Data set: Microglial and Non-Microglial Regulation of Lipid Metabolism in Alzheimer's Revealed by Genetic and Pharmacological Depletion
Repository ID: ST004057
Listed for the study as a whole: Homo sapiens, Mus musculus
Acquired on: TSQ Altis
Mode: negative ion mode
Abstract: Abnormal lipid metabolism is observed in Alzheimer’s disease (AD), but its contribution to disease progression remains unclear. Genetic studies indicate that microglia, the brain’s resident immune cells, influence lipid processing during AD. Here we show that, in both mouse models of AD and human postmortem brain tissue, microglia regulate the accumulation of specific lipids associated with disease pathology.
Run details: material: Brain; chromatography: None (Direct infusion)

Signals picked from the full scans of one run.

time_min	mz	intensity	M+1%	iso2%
0.24	944.3	4.0e4	-	-
0.24	606.5	3.1e4	-	-
0.24	657.0	2.9e4	-	-
0.24	898.9	2.5e4	-	-
0.24	621.4	2.4e4	-	-
0.25	740.4	5.7e4	47	-
0.25	684.2	5.3e4	-	-
0.25	948.4	4.0e4	-	-
0.25	982.4	3.7e4	57	-
0.25	814.7	3.4e4	-	-
0.25	783.6	3.3e4	-	-
0.25	689.8	2.9e4	-	-
0.25	998.6	2.9e4	-	-
0.25	912.3	2.8e4	-	-
0.25	714.6	2.6e4	-	-
0.25	641.2	2.5e4	-	-
0.25	967.8	2.3e4	-	-
0.25	707.5	2.3e4	-	-
0.25	639.5	2.1e4	-	-
0.27	874.4	1.4e5	-	-
0.27	873.4	7.2e4	-	-
0.27	985.7	3.7e4	-	-
0.27	665.3	3.6e4	-	-
0.27	713.9	3.2e4	-	-
0.27	668.4	3.1e4	-	-
0.27	755.0	2.8e4	-	-
0.27	712.9	2.4e4	-	-
0.27	994.2	2.3e4	-	-
0.27	753.5	2.2e4	-	-
0.27	633.2	2.2e4	-	-
0.28	829.4	3.5e4	-	-
0.28	971.8	3.3e4	-	-
0.28	961.4	2.9e4	-	-
0.28	705.6	2.8e4	-	-
0.28	626.0	2.4e4	-	-
0.29	696.4	3.6e4	-	-
0.29	629.9	3.5e4	-	-
0.29	970.8	3.3e4	-	-
0.31	760.3	1.2e5	62	-
0.31	680.6	9.9e4	-	-
0.31	718.3	7.8e4	54	-
0.31	610.3	5.1e4	61	-
0.31	607.2	5.0e4	-	-
0.31	654.1	4.4e4	-	-
0.31	867.9	4.3e4	-	-
0.31	661.5	3.6e4	-	-
0.31	928.8	3.3e4	-	-
0.31	660.6	3.2e4	-	-
0.31	638.6	3.0e4	-	-
0.31	944.7	3.0e4	-	-
0.31	616.3	2.5e4	-	-
0.32	850.1	8.1e4	-	-
0.32	749.5	6.3e4	-	-
0.32	784.5	5.7e4	-	-
0.32	717.5	4.7e4	-	-
0.32	951.5	4.3e4	-	-
0.32	721.0	4.3e4	-	-
0.32	672.4	3.8e4	-	-
0.32	827.0	3.6e4	-	-
0.32	981.9	3.6e4	-	-
0.32	940.1	3.3e4	-	-
0.32	603.8	3.2e4	-	-
0.32	624.6	2.4e4	-	-
0.33	779.8	7.0e4	-	-
0.33	667.0	5.6e4	-	-
0.33	645.0	4.8e4	-	-
0.33	683.3	4.7e4	-	-
0.33	843.8	4.3e4	-	-
0.33	615.4	3.7e4	-	-
0.33	631.7	3.5e4	-	-
0.33	763.8	3.3e4	-	-
0.33	996.7	3.2e4	-	-
0.33	947.4	2.9e4	-	-
0.33	977.3	2.4e4	-	-
0.33	999.4	2.4e4	-	-
0.33	984.1	2.3e4	-	-
0.33	637.4	1.9e4	-	-
0.35	745.5	5.4e4	-	-
0.35	805.4	5.2e4	-	-
0.35	970.4	4.8e4	-	-
0.35	630.9	4.4e4	-	-
0.35	940.7	4.3e4	-	-
0.35	909.6	4.0e4	-	-
0.35	869.0	4.0e4	-	-
0.35	930.0	3.7e4	65	-
0.35	725.7	3.6e4	-	-
0.35	732.7	3.6e4	-	-
0.35	961.0	3.0e4	-	-
0.35	640.7	2.1e4	-	-
0.35	973.2	2.0e4	-	-
0.35	676.8	1.8e4	-	-
0.36	723.3	6.0e4	-	-
0.36	899.3	5.5e4	-	-
0.36	619.4	5.2e4	-	-
0.36	785.3	4.5e4	-	-
0.36	903.4	4.1e4	-	-
0.36	646.6	3.4e4	-	-
0.36	628.9	3.2e4	-	-
0.36	993.0	3.0e4	-	-
0.36	867.0	2.5e4	-	-
